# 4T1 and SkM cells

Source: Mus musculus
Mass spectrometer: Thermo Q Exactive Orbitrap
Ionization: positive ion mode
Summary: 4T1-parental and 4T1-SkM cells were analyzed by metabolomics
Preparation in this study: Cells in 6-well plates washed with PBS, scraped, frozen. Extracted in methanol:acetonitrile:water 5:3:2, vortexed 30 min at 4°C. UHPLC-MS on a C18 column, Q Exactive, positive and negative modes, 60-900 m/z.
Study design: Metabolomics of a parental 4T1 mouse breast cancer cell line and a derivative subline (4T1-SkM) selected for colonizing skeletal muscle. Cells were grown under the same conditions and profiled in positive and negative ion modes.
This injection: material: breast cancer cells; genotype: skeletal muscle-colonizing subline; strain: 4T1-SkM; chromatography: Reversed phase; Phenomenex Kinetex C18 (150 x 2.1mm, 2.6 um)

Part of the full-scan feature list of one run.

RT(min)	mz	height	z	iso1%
1.77	89.008	1.0e5	-	-
1.77	103.032	1.0e5	-	-
1.77	118.032	1.0e5	-	-
1.77	369.199	9.7e4	-	-
1.77	184.486	9.7e4	-	-
1.77	176.953	9.3e4	-	-
1.77	125.071	8.8e4	-	-
1.77	182.022	8.6e4	-	-
1.77	147.031	7.8e4	-	-
1.77	224.988	7.8e4	-	-
1.77	214.012	6.5e4	-	-
1.77	190.050	6.3e4	-	-
1.77	149.988	6.2e4	-	-
1.77	247.468	5.9e4	-	-
1.77	237.020	5.9e4	-	-
1.77	140.986	5.8e4	-	-
1.77	154.967	5.1e4	-	-
1.77	95.086	4.9e4	-	-
1.77	155.070	4.2e4	-	-
1.77	142.984	4.1e4	-	-
1.77	137.096	2.9e4	-	-
1.78	150.996	1.3e5	-	-
1.78	162.983	6.7e4	-	-
1.78	91.006	4.6e4	-	-
1.78	119.957	4.0e4	-	-
1.78	181.996	3.9e4	-	-
1.78	129.091	3.5e4	-	-
1.78	109.022	3.1e5	-	-
1.78	89.507	3.0e5	-	-
1.78	217.979	1.8e5	-	-
1.78	116.524	1.6e5	-	-
1.78	285.132	8.9e4	-	-
1.78	193.504	8.5e4	-	-
1.78	358.270	5.6e4	-	-
1.78	198.010	5.0e4	-	-
1.78	199.020	4.5e4	-	-
1.78	184.018	4.0e4	-	-
1.78	326.937	3.9e4	-	-
1.79	91.505	4.0e5	-	-
1.79	287.232	3.1e5	-	-
1.79	215.983	2.9e5	-	-
1.79	133.530	2.7e5	-	-
1.79	114.017	2.6e5	-	-
1.79	88.076	2.6e5	-	-
1.79	133.065	2.3e5	-	-
1.79	133.033	1.7e5	-	-
1.79	69.045	1.6e5	-	-
1.79	157.989	1.4e5	-	-
1.79	98.961	1.1e5	-	-
1.79	260.222	9.1e4	-	-
1.79	392.185	8.7e4	-	-
1.79	69.994	8.7e4	-	-
1.79	199.015	8.5e4	-	-
1.79	90.091	8.5e4	-	-
1.79	125.060	8.2e4	-	-
1.79	159.986	7.9e4	-	-
1.79	363.237	7.6e4	-	-
1.79	208.191	7.5e4	-	-
1.79	213.983	7.4e4	-	-
1.79	92.503	6.8e4	-	-
1.79	192.022	6.3e4	-	-
1.79	130.522	3.4e5	-	-
1.79	196.017	2.4e5	-	-
1.79	245.138	2.1e5	-	-
1.79	84.081	1.9e5	-	-
1.79	209.107	1.5e5	-	-
1.79	297.133	1.5e5	-	-
1.79	290.196	1.4e5	-	-
1.79	169.086	1.1e5	-	-
1.79	130.533	1.1e5	-	-
1.79	195.020	1.1e5	-	-
1.79	227.127	9.9e4	-	-
1.79	361.233	9.7e4	-	-
1.79	373.185	9.3e4	-	-
1.79	317.207	9.0e4	-	-
1.79	239.175	6.2e4	-	-
1.80	276.180	1.8e5	-	-
1.80	213.147	1.6e5	-	-
1.80	317.243	1.5e5	-	-
1.80	183.102	1.3e5	-	-
1.80	123.080	1.1e5	-	-
1.80	146.081	6.7e4	-	-
1.80	241.143	4.7e4	-	-
1.80	230.139	4.5e4	-	-
1.80	85.067	1.0e5	-	-
1.80	98.060	4.9e4	-	-
1.80	199.001	4.4e4	-	-
1.81	199.549	3.9e5	-	-
1.81	627.258	3.4e5	-	-
1.81	173.096	3.4e5	-	-
1.81	203.107	3.1e5	-	-
1.81	474.680	3.0e5	-	-
1.81	197.551	2.9e5	-	-
1.81	597.289	2.9e5	-	-
1.81	87.044	2.9e5	-	-
1.81	653.210	2.8e5	1	40
1.81	118.065	2.8e5	-	-
1.81	188.092	2.8e5	-	-
1.81	198.570	2.4e5	-	-
1.81	260.072	2.4e5	-	-
